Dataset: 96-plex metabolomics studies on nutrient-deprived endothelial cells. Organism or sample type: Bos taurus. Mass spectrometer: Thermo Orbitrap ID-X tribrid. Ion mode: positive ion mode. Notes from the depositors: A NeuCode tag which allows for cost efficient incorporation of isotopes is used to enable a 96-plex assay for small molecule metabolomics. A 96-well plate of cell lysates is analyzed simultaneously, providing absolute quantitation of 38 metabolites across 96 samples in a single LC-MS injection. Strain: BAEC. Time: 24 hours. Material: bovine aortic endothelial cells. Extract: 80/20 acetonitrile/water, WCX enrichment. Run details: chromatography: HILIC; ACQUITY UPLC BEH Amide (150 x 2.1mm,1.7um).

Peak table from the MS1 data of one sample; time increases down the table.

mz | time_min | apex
254.215 | 16.14 | 5.5e5
252.243 | 16.14 | 1.6e5
257.338 | 16.14 | 1.4e5
228.232 | 16.15 | 1.8e5
233.138 | 16.15 | 1.6e5
229.233 | 16.15 | 1.2e5
257.329 | 16.17 | 3.7e5
257.233 | 16.17 | 2.3e5
254.215 | 16.20 | 5.2e5
260.271 | 16.20 | 1.2e5
260.344 | 16.20 | 1.1e5
257.338 | 16.20 | 4.9e5
250.185 | 16.20 | 1.3e5
235.323 | 16.21 | 4.3e5
233.156 | 16.21 | 4.0e5
233.260 | 16.21 | 1.7e5
235.320 | 16.21 | 1.1e5
258.755 | 16.22 | 1.4e5
256.322 | 16.22 | 5.1e5
258.247 | 16.22 | 3.2e5
231.156 | 16.23 | 6.2e5
231.310 | 16.23 | 2.8e5
234.174 | 16.23 | 2.5e5
230.155 | 16.23 | 2.2e5
234.180 | 16.23 | 1.6e5
235.180 | 16.23 | 1.3e5
257.329 | 16.25 | 8.3e5
257.338 | 16.25 | 7.9e5
258.345 | 16.25 | 5.0e5
255.252 | 16.25 | 1.4e5
253.203 | 16.25 | 3.4e5
231.143 | 16.26 | 6.7e5
235.171 | 16.26 | 4.9e5
233.174 | 16.26 | 4.3e5
234.183 | 16.26 | 3.7e5
234.263 | 16.26 | 2.3e5
232.316 | 16.26 | 2.1e5
233.171 | 16.26 | 2.1e5
234.162 | 16.26 | 2.0e5
232.171 | 16.26 | 1.7e5
230.153 | 16.26 | 1.4e5
234.720 | 16.26 | 1.1e5
259.253 | 16.27 | 5.8e5
256.322 | 16.27 | 5.1e5
259.166 | 16.27 | 2.7e5
255.326 | 16.27 | 1.2e5
254.227 | 16.28 | 1.5e5
258.755 | 16.28 | 1.4e5
257.749 | 16.28 | 1.2e5
254.736 | 16.28 | 1.2e5
235.310 | 16.28 | 6.0e5
234.175 | 16.28 | 2.7e5
235.180 | 16.28 | 1.5e5
232.284 | 16.28 | 1.1e5
257.329 | 16.30 | 1.0e6
255.234 | 16.30 | 3.4e5
256.332 | 16.30 | 2.6e5
260.260 | 16.30 | 1.9e5
253.203 | 16.30 | 3.7e5
235.188 | 16.31 | 8.2e5
227.162 | 16.31 | 4.3e5
233.719 | 16.31 | 1.3e5
252.197 | 16.33 | 5.6e5
256.228 | 16.33 | 3.8e5
259.217 | 16.33 | 1.3e5
260.276 | 16.33 | 1.2e5
255.213 | 16.33 | 3.7e5
257.226 | 16.33 | 3.6e5
258.345 | 16.35 | 1.1e6
258.247 | 16.35 | 3.2e5
255.251 | 16.35 | 1.6e5
232.713 | 16.36 | 1.4e5
228.249 | 16.36 | 1.2e5
252.206 | 16.38 | 4.0e5
251.261 | 16.38 | 1.6e5
231.271 | 16.39 | 1.2e5
252.197 | 16.41 | 4.9e5
258.777 | 16.41 | 1.1e5
254.193 | 16.41 | 2.7e5
255.200 | 16.43 | 2.7e5
234.218 | 16.43 | 2.0e5
299.373 | 16.47 | 2.7e5
303.327 | 16.47 | 2.3e5
303.373 | 16.47 | 1.1e5
293.243 | 16.49 | 8.3e5
295.252 | 16.49 | 3.9e5
293.245 | 16.49 | 3.3e5
295.275 | 16.49 | 2.1e5
303.325 | 16.49 | 1.6e5
295.267 | 16.49 | 1.6e5
294.261 | 16.49 | 1.1e5
294.246 | 16.52 | 9.3e5
297.257 | 16.52 | 2.9e5
302.372 | 16.52 | 2.8e5
294.269 | 16.52 | 1.9e5
302.385 | 16.52 | 1.5e5
295.335 | 16.52 | 1.4e5
254.215 | 16.54 | 7.8e5
248.094 | 16.54 | 2.4e5
248.092 | 16.54 | 1.9e5
250.184 | 16.54 | 1.5e5
258.240 | 16.54 | 1.3e5
256.216 | 16.54 | 1.3e5
234.745 | 16.54 | 3.0e5
235.128 | 16.54 | 1.8e5
230.238 | 16.54 | 1.1e5
299.340 | 16.54 | 1.7e5
296.330 | 16.54 | 1.3e5
302.371 | 16.54 | 1.2e5
292.800 | 16.54 | 1.2e5
256.228 | 16.56 | 6.4e5
257.225 | 16.56 | 5.3e5
257.232 | 16.56 | 4.4e5
258.235 | 16.56 | 4.4e5
255.222 | 16.56 | 3.9e5
303.376 | 16.57 | 4.0e5
294.811 | 16.57 | 2.2e5
293.302 | 16.57 | 2.0e5
295.333 | 16.57 | 1.9e5
301.366 | 16.57 | 1.6e5
297.830 | 16.57 | 1.2e5
293.311 | 16.57 | 1.1e5
255.225 | 16.59 | 4.5e5
255.219 | 16.59 | 4.4e5
253.213 | 16.59 | 3.5e5
257.234 | 16.59 | 2.6e5
249.187 | 16.59 | 2.0e5
233.741 | 16.59 | 1.2e5
296.324 | 16.60 | 2.0e5
293.306 | 16.60 | 1.5e5
295.327 | 16.60 | 1.3e5
232.313 | 16.61 | 1.3e5
303.328 | 16.62 | 2.4e5
255.213 | 16.64 | 5.8e5
258.235 | 16.64 | 2.2e5
294.246 | 16.65 | 3.1e5
294.312 | 16.67 | 1.3e5
249.187 | 16.72 | 1.3e5
296.324 | 16.73 | 1.3e5
299.247 | 16.75 | 1.6e5
295.325 | 16.75 | 1.5e5
252.197 | 16.77 | 1.7e5
303.328 | 16.78 | 2.5e5
302.322 | 16.78 | 1.6e5
300.253 | 16.78 | 1.3e5
294.319 | 16.78 | 1.2e5
254.125 | 16.80 | 3.3e5
297.351 | 16.80 | 2.3e5
302.372 | 16.80 | 1.4e5
255.214 | 16.82 | 2.4e5
232.692 | 16.82 | 1.1e5
257.197 | 16.85 | 4.1e5
256.228 | 16.87 | 2.1e5
255.986 | 16.93 | 1.7e5
255.213 | 16.93 | 1.6e5
303.232 | 16.94 | 2.2e5
298.354 | 16.94 | 1.4e5
303.377 | 16.96 | 1.0e6
302.381 | 16.96 | 2.6e5
302.371 | 16.96 | 2.0e5
302.229 | 16.96 | 1.3e5
258.203 | 16.98 | 2.4e5
302.226 | 16.99 | 1.3e5
251.255 | 17.00 | 7.6e5
298.352 | 17.01 | 1.4e5
257.197 | 17.03 | 4.6e5
302.381 | 17.04 | 3.7e5
254.248 | 17.06 | 6.4e5
298.355 | 17.07 | 8.9e5
297.349 | 17.07 | 4.8e5
302.371 | 17.07 | 4.6e5
297.359 | 17.07 | 2.5e5
231.690 | 17.08 | 1.2e5
299.371 | 17.09 | 1.0e6
300.365 | 17.09 | 3.8e5
296.345 | 17.09 | 2.0e5
296.353 | 17.09 | 1.6e5
300.372 | 17.09 | 1.3e5
254.224 | 17.11 | 4.1e5
252.262 | 17.11 | 1.2e5
301.374 | 17.12 | 1.1e5
258.260 | 17.13 | 5.4e5
253.217 | 17.13 | 4.0e5
253.219 | 17.13 | 2.0e5
234.705 | 17.13 | 1.9e5
293.326 | 17.14 | 5.6e5
294.332 | 17.14 | 2.7e5
303.400 | 17.14 | 1.5e5
294.349 | 17.14 | 1.4e5
257.762 | 17.16 | 1.8e5
233.195 | 17.16 | 2.2e5
292.320 | 17.17 | 3.7e5
301.388 | 17.17 | 1.1e5
257.197 | 17.19 | 2.3e5
254.210 | 17.19 | 2.1e5
251.257 | 17.23 | 2.5e5
249.247 | 17.25 | 1.8e5
253.271 | 17.27 | 3.5e5
255.251 | 17.27 | 1.1e5
254.685 | 17.28 | 1.7e5
303.401 | 17.32 | 5.9e5
302.372 | 17.32 | 5.3e5
293.325 | 17.32 | 1.6e5
294.332 | 17.32 | 1.3e5
292.299 | 17.33 | 2.5e5
301.350 | 17.33 | 1.2e5
293.325 | 17.35 | 2.1e5
255.219 | 17.35 | 1.4e5
248.742 | 17.35 | 1.2e5
254.214 | 17.36 | 1.2e5
254.686 | 17.38 | 1.3e5
254.210 | 17.39 | 1.8e5
261.252 | 17.39 | 1.6e5
259.670 | 17.39 | 1.1e5
301.278 | 17.40 | 2.0e5
302.282 | 17.43 | 2.8e5
297.348 | 17.43 | 1.4e5
301.275 | 17.46 | 1.6e5
254.248 | 17.46 | 4.8e5
261.252 | 17.46 | 1.7e5
297.351 | 17.48 | 3.8e5
302.224 | 17.48 | 2.2e5
302.222 | 17.48 | 2.2e5
303.228 | 17.48 | 2.1e5
253.251 | 17.51 | 1.4e5
303.377 | 17.56 | 5.1e5
302.404 | 17.56 | 5.0e5
250.250 | 17.56 | 7.6e5
252.284 | 17.57 | 2.3e5
259.359 | 17.57 | 1.8e5
302.394 | 17.59 | 5.6e5
300.382 | 17.59 | 5.2e5
302.374 | 17.59 | 4.2e5
246.227 | 17.59 | 3.3e5
253.251 | 17.60 | 2.5e5
302.404 | 17.61 | 9.7e5
299.355 | 17.61 | 7.2e5
302.290 | 17.61 | 6.6e5
300.361 | 17.61 | 5.2e5
303.317 | 17.61 | 1.8e5
302.381 | 17.61 | 1.7e5
301.398 | 17.61 | 1.4e5
250.249 | 17.61 | 1.0e6
247.233 | 17.61 | 6.5e5
249.246 | 17.61 | 5.1e5
245.248 | 17.61 | 1.6e5
248.217 | 17.61 | 1.3e5
246.255 | 17.61 | 1.1e5
302.374 | 17.64 | 4.1e5
298.359 | 17.64 | 1.9e5
299.385 | 17.64 | 1.2e5
252.284 | 17.64 | 3.0e5
251.255 | 17.64 | 1.4e5
298.352 | 17.66 | 1.4e5
247.271 | 17.66 | 5.5e5
246.227 | 17.66 | 3.5e5
248.217 | 17.66 | 2.1e5
256.340 | 17.67 | 5.9e5
252.282 | 17.67 | 2.1e5
297.350 | 17.69 | 2.4e5
254.248 | 17.69 | 5.1e5
249.214 | 17.69 | 1.6e5
259.350 | 17.70 | 5.6e5
255.343 | 17.70 | 1.7e5
256.712 | 17.70 | 1.3e5
258.353 | 17.70 | 1.2e5
301.385 | 17.72 | 1.1e5
246.265 | 17.72 | 2.1e5
246.275 | 17.72 | 1.2e5
250.250 | 17.74 | 7.2e5
292.718 | 17.77 | 1.9e5
294.819 | 17.77 | 1.8e5
293.222 | 17.77 | 1.2e5
294.226 | 17.77 | 1.1e5
252.285 | 17.78 | 2.0e5
253.251 | 17.78 | 1.2e5
247.272 | 17.79 | 2.9e5
247.220 | 17.79 | 1.1e5
293.220 | 17.82 | 1.1e5
250.249 | 17.82 | 5.2e5
302.271 | 17.85 | 4.8e5
303.293 | 17.85 | 1.6e5
293.404 | 17.85 | 1.4e5
298.334 | 17.87 | 2.4e5
293.302 | 17.87 | 2.2e5
301.283 | 17.87 | 2.1e5
299.340 | 17.87 | 1.4e5
297.333 | 17.87 | 1.2e5
254.248 | 17.87 | 4.3e5
298.336 | 17.90 | 2.7e5
294.308 | 17.90 | 2.6e5
296.327 | 17.90 | 1.5e5
294.332 | 17.90 | 1.1e5
247.220 | 17.90 | 2.0e5
249.276 | 17.93 | 3.0e5
249.243 | 17.93 | 2.8e5
250.295 | 17.93 | 2.0e5
249.291 | 17.93 | 1.8e5
249.289 | 17.93 | 1.5e5
245.201 | 17.93 | 1.4e5
258.224 | 17.93 | 1.7e5
294.309 | 17.95 | 1.8e5
250.282 | 17.95 | 2.7e5
256.211 | 17.96 | 1.5e5
297.349 | 17.98 | 4.5e5
298.337 | 18.00 | 2.7e5
297.246 | 18.00 | 1.5e5
259.347 | 18.01 | 2.1e5
260.353 | 18.01 | 1.9e5
300.278 | 18.03 | 1.1e6
299.275 | 18.03 | 6.9e5
299.272 | 18.03 | 5.5e5
303.310 | 18.03 | 4.3e5
303.205 | 18.03 | 3.1e5
302.199 | 18.03 | 3.0e5
301.297 | 18.03 | 2.8e5
303.283 | 18.03 | 2.0e5
300.258 | 18.03 | 2.0e5
298.279 | 18.03 | 1.7e5
303.307 | 18.03 | 1.6e5
300.257 | 18.03 | 1.6e5
298.276 | 18.03 | 1.5e5
248.239 | 18.03 | 7.2e5
247.236 | 18.03 | 6.2e5
301.269 | 18.06 | 2.0e5
303.285 | 18.06 | 1.8e5
303.202 | 18.06 | 1.4e5
302.322 | 18.06 | 1.3e5
249.243 | 18.06 | 3.4e5
250.279 | 18.06 | 1.5e5
261.276 | 18.06 | 1.4e5
294.386 | 18.08 | 1.8e5
296.344 | 18.08 | 1.3e5
301.350 | 18.08 | 1.1e5
245.343 | 18.08 | 1.1e5
254.304 | 18.09 | 1.1e5
302.356 | 18.11 | 1.6e5
303.362 | 18.11 | 1.3e5
251.286 | 18.11 | 1.3e5
260.354 | 18.12 | 3.7e5
295.411 | 18.13 | 2.6e5
292.383 | 18.13 | 2.2e5
293.394 | 18.13 | 1.2e5
294.390 | 18.16 | 5.1e5
294.369 | 18.16 | 2.2e5
295.426 | 18.16 | 1.7e5
296.344 | 18.16 | 1.4e5
303.317 | 18.16 | 1.1e5
303.401 | 18.19 | 5.7e5
292.385 | 18.19 | 2.1e5
302.192 | 18.19 | 1.7e5
301.189 | 18.19 | 1.4e5
292.373 | 18.19 | 1.2e5
293.398 | 18.21 | 6.6e5
302.194 | 18.21 | 2.1e5
299.174 | 18.21 | 1.8e5
301.186 | 18.21 | 1.6e5
300.183 | 18.21 | 1.2e5
296.343 | 18.21 | 1.1e5
294.332 | 18.24 | 2.0e5
302.394 | 18.24 | 1.8e5
301.373 | 18.24 | 1.6e5
303.377 | 18.24 | 1.6e5
297.385 | 18.24 | 1.5e5
254.304 | 18.24 | 1.6e5
252.292 | 18.25 | 1.4e5
295.437 | 18.26 | 2.9e5
302.404 | 18.26 | 2.2e5
299.355 | 18.26 | 1.9e5
294.431 | 18.26 | 1.4e5
300.361 | 18.26 | 1.3e5
246.088 | 18.26 | 2.9e5
248.289 | 18.26 | 1.2e5
294.418 | 18.29 | 1.0e6
293.414 | 18.29 | 9.6e5
293.400 | 18.29 | 7.4e5
303.328 | 18.29 | 2.8e5
292.408 | 18.29 | 2.3e5
297.405 | 18.29 | 1.4e5
293.421 | 18.29 | 1.3e5
296.414 | 18.32 | 7.7e5
292.414 | 18.32 | 6.9e5
297.351 | 18.32 | 6.8e5
293.424 | 18.32 | 2.8e5
292.411 | 18.32 | 2.5e5
292.418 | 18.32 | 1.9e5
298.318 | 18.32 | 1.6e5
295.390 | 18.32 | 1.3e5
295.316 | 18.32 | 1.2e5
296.273 | 18.32 | 1.1e5
248.242 | 18.32 | 8.5e5
293.304 | 18.34 | 1.5e5
300.262 | 18.34 | 1.1e5
293.407 | 18.37 | 1.1e6
296.433 | 18.37 | 6.9e5
293.396 | 18.37 | 4.0e5
293.404 | 18.37 | 3.9e5
296.419 | 18.37 | 3.0e5
303.329 | 18.37 | 1.6e5
298.351 | 18.37 | 1.6e5
